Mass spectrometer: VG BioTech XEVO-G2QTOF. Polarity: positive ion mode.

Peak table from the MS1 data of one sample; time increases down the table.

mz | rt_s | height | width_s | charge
234.964 | 711 | 3.3e2 | 3 | -
349.184 | 711 | 3.3e2 | 8 | -
206.882 | 711 | 1.4e2 | 12 | -
60.045 | 711 | 1.2e2 | 3 | -
235.180 | 712 | 2.4e2 | 13 | -
422.305 | 712 | 1.2e2 | 16 | -
132.136 | 712 | 1.2e2 | 5 | -
813.502 | 712 | 3.2e2 | 7 | -
236.138 | 712 | 1.6e2 | 6 | -
88.074 | 712 | 1.3e2 | 7 | -
111.019 | 713 | 2.7e2 | 9 | -
231.100 | 713 | 2.4e2 | 10 | -
200.131 | 713 | 1.4e2 | 5 | -
504.296 | 716 | 3.2e2 | 5 | -
236.964 | 716 | 2.7e2 | 4 | -
493.835 | 716 | 1.9e2 | 12 | -
425.152 | 716 | 1.8e2 | 7 | -
121.063 | 716 | 1.8e2 | 6 | -
347.180 | 716 | 1.7e2 | 7 | -
969.638 | 716 | 2.3e2 | 9 | -
548.829 | 716 | 1.9e2 | 8 | -
129.066 | 716 | 1.8e2 | 7 | -
926.644 | 716 | 1.5e2 | 8 | -
399.179 | 716 | 1.4e2 | 5 | -
570.341 | 716 | 1.1e2 | 8 | -
881.603 | 717 | 3.6e2 | 5 | -
837.587 | 717 | 3.6e2 | 6 | -
504.807 | 717 | 2.0e2 | 6 | -
482.294 | 717 | 1.8e2 | 10 | -
279.101 | 717 | 1.6e2 | 5 | -
158.151 | 717 | 1.3e2 | 4 | -
379.159 | 717 | 1.1e2 | 9 | -
191.956 | 717 | 1.1e2 | 5 | -
526.323 | 717 | 3.2e2 | 9 | 2
381.159 | 717 | 2.4e2 | 4 | -
200.127 | 717 | 2.4e2 | 5 | -
363.158 | 717 | 2.3e2 | 7 | -
100.077 | 717 | 2.2e2 | 6 | -
236.960 | 718 | 3.0e2 | 3 | -
354.411 | 718 | 2.4e2 | 2 | -
